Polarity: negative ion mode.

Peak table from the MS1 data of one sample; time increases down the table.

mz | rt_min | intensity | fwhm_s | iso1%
517.046 | 3.43 | 2.6e1 | 2 | -
499.977 | 3.44 | 4.6e1 | 3 | -
299.081 | 3.44 | 2.4e1 | 3 | -
224.071 | 3.45 | 6.1e1 | 3 | -
785.140 | 3.45 | 1.4e1 | 4 | -
531.042 | 3.46 | 3.8e1 | 4 | -
448.670 | 3.46 | 2.8e1 | 4 | -
965.181 | 3.46 | 1.1e1 | 4 | -
784.158 | 3.47 | 4.6e1 | 8 | -
484.038 | 3.47 | 1.8e1 | 2 | -
183.019 | 3.47 | 1.4e1 | 5 | -
173.876 | 3.48 | 9.1e0 | 9 | -
551.188 | 3.48 | 4.2e1 | 4 | -
901.267 | 3.48 | 1.7e1 | 5 | -
160.042 | 3.49 | 6.3e1 | 4 | -
267.092 | 3.50 | 5.4e1 | 4 | -
161.049 | 3.50 | 1.6e1 | 3 | -
784.146 | 3.51 | 4.2e1 | 8 | -
103.923 | 3.51 | 1.5e1 | 6 | -
134.989 | 3.52 | 1.2e1 | 5 | -
178.982 | 3.53 | 9.0e0 | 4 | -
385.117 | 3.54 | 7.2e1 | 4 | -
530.041 | 3.54 | 3.7e1 | 2 | -
115.920 | 3.55 | 8.1e0 | 2 | -
624.153 | 3.56 | 7.3e1 | 4 | -
464.066 | 3.56 | 3.2e1 | 3 | -
758.211 | 3.56 | 1.7e1 | 3 | -
455.103 | 3.57 | 7.8e1 | 8 | -
817.233 | 3.57 | 1.5e1 | 3 | -
552.146 | 3.59 | 4.2e1 | 3 | -
1377.481 | 3.59 | 7.1e0 | 4 | -
523.065 | 3.59 | 2.5e1 | 4 | -
162.988 | 3.59 | 1.1e1 | 8 | -
610.157 | 3.60 | 1.6e1 | 2 | -
111.009 | 3.60 | 1.0e1 | 2 | -
116.933 | 3.61 | 2.7e1 | 4 | -
497.134 | 3.61 | 2.0e1 | 5 | -
1376.987 | 3.61 | 1.3e1 | 4 | -
175.065 | 3.61 | 1.0e1 | 5 | -
901.264 | 3.62 | 6.0e1 | 3 | -
134.991 | 3.62 | 1.2e1 | 8 | -
545.989 | 3.64 | 1.1e1 | 3 | -
315.040 | 3.64 | 3.5e1 | 3 | -
146.940 | 3.64 | 9.8e0 | 4 | -
358.033 | 3.64 | 9.1e0 | 3 | -
452.046 | 3.65 | 8.1e0 | 5 | -
293.127 | 3.66 | 1.3e1 | 3 | -
137.012 | 3.67 | 4.7e1 | 17 | -
305.088 | 3.67 | 1.4e1 | 3 | -
299.080 | 3.68 | 4.8e1 | 2 | -
371.103 | 3.68 | 4.1e1 | 3 | -
448.064 | 3.70 | 3.2e1 | 3 | -
784.174 | 3.70 | 3.0e1 | 4 | -
265.079 | 3.70 | 2.7e1 | 4 | -
232.049 | 3.70 | 2.5e1 | 2 | -
456.110 | 3.70 | 1.8e1 | 7 | -
512.100 | 3.70 | 7.1e0 | 3 | -
784.151 | 3.71 | 3.0e1 | 6 | -
369.100 | 3.71 | 8.1e0 | 4 | -
503.177 | 3.72 | 1.8e1 | 3 | -
103.923 | 3.72 | 1.6e1 | 6 | -
456.116 | 3.72 | 1.4e1 | 3 | -
183.015 | 3.72 | 1.3e1 | 4 | -
190.054 | 3.72 | 1.2e1 | 4 | -
351.126 | 3.73 | 5.3e1 | 2 | -
1153.285 | 3.74 | 3.7e1 | 8 | -
102.951 | 3.74 | 2.1e1 | 19 | -
134.990 | 3.74 | 7.1e0 | 4 | -
501.133 | 3.75 | 7.8e1 | 4 | -
763.177 | 3.75 | 7.7e1 | 3 | -
775.194 | 3.75 | 7.2e1 | 3 | -
1134.337 | 3.75 | 7.0e1 | 3 | -
206.972 | 3.75 | 9.1e0 | 4 | -
807.199 | 3.75 | 7.1e1 | 3 | -
1242.367 | 3.75 | 2.7e1 | 3 | -
1136.302 | 3.75 | 2.0e1 | 4 | -
494.110 | 3.75 | 1.9e1 | 5 | -
429.137 | 3.76 | 1.0e1 | 4 | -
473.624 | 3.76 | 9.1e0 | 4 | -
327.131 | 3.81 | 4.7e1 | 2 | -
584.206 | 3.81 | 3.3e1 | 4 | -
812.302 | 3.82 | 4.8e1 | 3 | -
811.316 | 3.83 | 7.6e1 | 5 | -
859.161 | 3.83 | 2.3e1 | 3 | -
400.102 | 3.84 | 8.0e1 | 3 | -
1209.299 | 3.84 | 7.2e1 | 3 | -
266.083 | 3.84 | 4.9e1 | 4 | -
840.176 | 3.84 | 4.8e1 | 2 | -
326.105 | 3.84 | 4.7e1 | 3 | -
277.076 | 3.84 | 3.7e1 | 7 | -
1013.161 | 3.84 | 1.0e1 | 4 | -
367.109 | 3.85 | 6.8e1 | 3 | -
485.046 | 3.85 | 6.5e1 | 3 | -
860.138 | 3.85 | 6.3e1 | 3 | -
453.106 | 3.85 | 5.7e1 | 3 | -
856.155 | 3.85 | 5.6e1 | 3 | -
814.236 | 3.85 | 4.1e1 | 4 | -
609.194 | 3.85 | 2.7e1 | 3 | -
113.027 | 3.85 | 2.4e1 | 4 | -
1182.327 | 3.86 | 5.2e1 | 3 | -
237.079 | 3.86 | 4.2e1 | 3 | -
443.059 | 3.86 | 2.4e1 | 3 | -
526.046 | 3.86 | 6.3e1 | 6 | -
528.038 | 3.86 | 6.0e1 | 4 | -
970.083 | 3.86 | 4.1e1 | 2 | -
305.974 | 3.86 | 3.8e1 | 4 | -
534.024 | 3.86 | 2.8e1 | 5 | -
972.074 | 3.86 | 2.0e1 | 3 | -
646.975 | 3.87 | 3.5e1 | 4 | -
583.201 | 3.87 | 2.6e1 | 3 | -
521.182 | 3.88 | 5.2e1 | 4 | -
756.175 | 3.89 | 5.4e1 | 6 | -
716.128 | 3.89 | 4.7e1 | 3 | -
532.132 | 3.92 | 3.4e1 | 2 | -
424.061 | 3.92 | 1.7e1 | 2 | -
887.184 | 3.92 | 1.4e1 | 4 | -
541.038 | 3.93 | 1.2e1 | 4 | -
977.128 | 3.94 | 7.7e1 | 2 | -
879.186 | 3.94 | 4.9e1 | 4 | -
1029.258 | 3.95 | 7.5e1 | 3 | 55
475.049 | 3.95 | 7.0e1 | 4 | -
548.000 | 3.95 | 5.7e1 | 4 | -
527.065 | 3.95 | 4.4e1 | 5 | -
152.901 | 3.95 | 2.6e1 | 3 | -
311.936 | 3.95 | 2.4e1 | 2 | -
712.120 | 3.95 | 2.0e1 | 4 | -
508.123 | 3.96 | 8.2e1 | 3 | -
863.171 | 3.96 | 3.0e1 | 5 | -
917.104 | 3.97 | 3.2e1 | 4 | -
593.174 | 3.97 | 1.3e1 | 6 | -
1255.348 | 3.98 | 5.7e1 | 3 | 69
164.050 | 3.98 | 5.3e1 | 3 | -
853.175 | 3.98 | 5.2e1 | 3 | -
224.071 | 3.98 | 4.7e1 | 4 | -
878.165 | 3.98 | 2.0e1 | 7 | -
265.077 | 3.99 | 7.3e1 | 3 | -
455.090 | 3.99 | 6.0e1 | 4 | -
531.049 | 3.99 | 4.2e1 | 3 | -
607.151 | 3.99 | 3.5e1 | 4 | -
295.090 | 3.99 | 3.3e1 | 4 | -
734.156 | 4.00 | 7.6e1 | 3 | -
325.093 | 4.00 | 6.1e1 | 4 | -
735.158 | 4.00 | 5.8e1 | 3 | -
492.115 | 4.00 | 3.8e1 | 11 | -
709.117 | 4.00 | 1.3e1 | 4 | -
532.129 | 4.03 | 7.9e1 | 3 | 36
161.050 | 4.03 | 5.6e1 | 5 | -
829.311 | 4.03 | 4.9e1 | 4 | 31
137.013 | 4.03 | 4.8e1 | 9 | -
720.110 | 4.03 | 2.4e1 | 5 | -
223.141 | 4.03 | 6.4e1 | 3 | -
387.206 | 4.03 | 4.6e1 | 3 | -
650.093 | 4.03 | 4.6e1 | 4 | -
195.072 | 4.03 | 4.0e1 | 5 | -
552.184 | 4.03 | 3.8e1 | 6 | -
811.303 | 4.03 | 2.6e1 | 6 | -
617.271 | 4.03 | 2.5e1 | 3 | -
102.950 | 4.03 | 2.2e1 | 13 | -
879.336 | 4.04 | 5.8e1 | 6 | -
207.032 | 4.04 | 1.4e1 | 5 | -
526.138 | 4.04 | 8.1e0 | 3 | -
355.112 | 4.05 | 4.5e1 | 4 | -
307.097 | 4.05 | 4.3e1 | 3 | -
455.109 | 4.05 | 1.3e1 | 2 | -
447.063 | 4.07 | 4.5e1 | 7 | -
115.922 | 4.08 | 1.0e1 | 8 | -
231.079 | 4.08 | 1.0e1 | 4 | -
179.062 | 4.08 | 2.7e1 | 5 | -
785.205 | 4.08 | 2.6e1 | 4 | -
193.052 | 4.09 | 5.3e1 | 3 | -
727.260 | 4.09 | 2.8e1 | 4 | -
474.114 | 4.10 | 6.5e1 | 3 | -
747.259 | 4.10 | 4.6e1 | 7 | -
247.065 | 4.10 | 1.1e1 | 2 | -
149.066 | 4.10 | 1.1e1 | 3 | -
683.253 | 4.13 | 6.2e1 | 4 | -
741.235 | 4.13 | 3.5e1 | 4 | -
709.202 | 4.13 | 2.0e1 | 5 | -
372.049 | 4.13 | 1.8e1 | 3 | -
795.319 | 4.13 | 7.1e0 | 4 | -
137.012 | 4.14 | 4.3e1 | 5 | -
521.207 | 4.14 | 3.3e1 | 3 | -
552.189 | 4.14 | 2.5e1 | 5 | -
478.074 | 4.14 | 1.4e1 | 7 | -
546.135 | 4.15 | 3.1e1 | 5 | -
325.110 | 4.15 | 2.0e1 | 4 | -
1340.358 | 4.15 | 1.8e1 | 3 | -
1394.266 | 4.16 | 6.0e1 | 3 | -
353.108 | 4.16 | 2.6e1 | 5 | -
1373.339 | 4.16 | 2.0e1 | 3 | 85
573.601 | 4.16 | 1.9e1 | 4 | -
146.940 | 4.16 | 1.5e1 | 8 | -
973.375 | 4.16 | 1.0e1 | 6 | -
674.631 | 4.17 | 3.5e1 | 5 | -
573.086 | 4.17 | 3.1e1 | 4 | -
675.632 | 4.17 | 2.9e1 | 4 | -
924.174 | 4.17 | 2.9e1 | 4 | -
594.114 | 4.17 | 1.8e1 | 4 | -
684.125 | 4.17 | 1.7e1 | 3 | -
976.366 | 4.17 | 1.2e1 | 4 | -
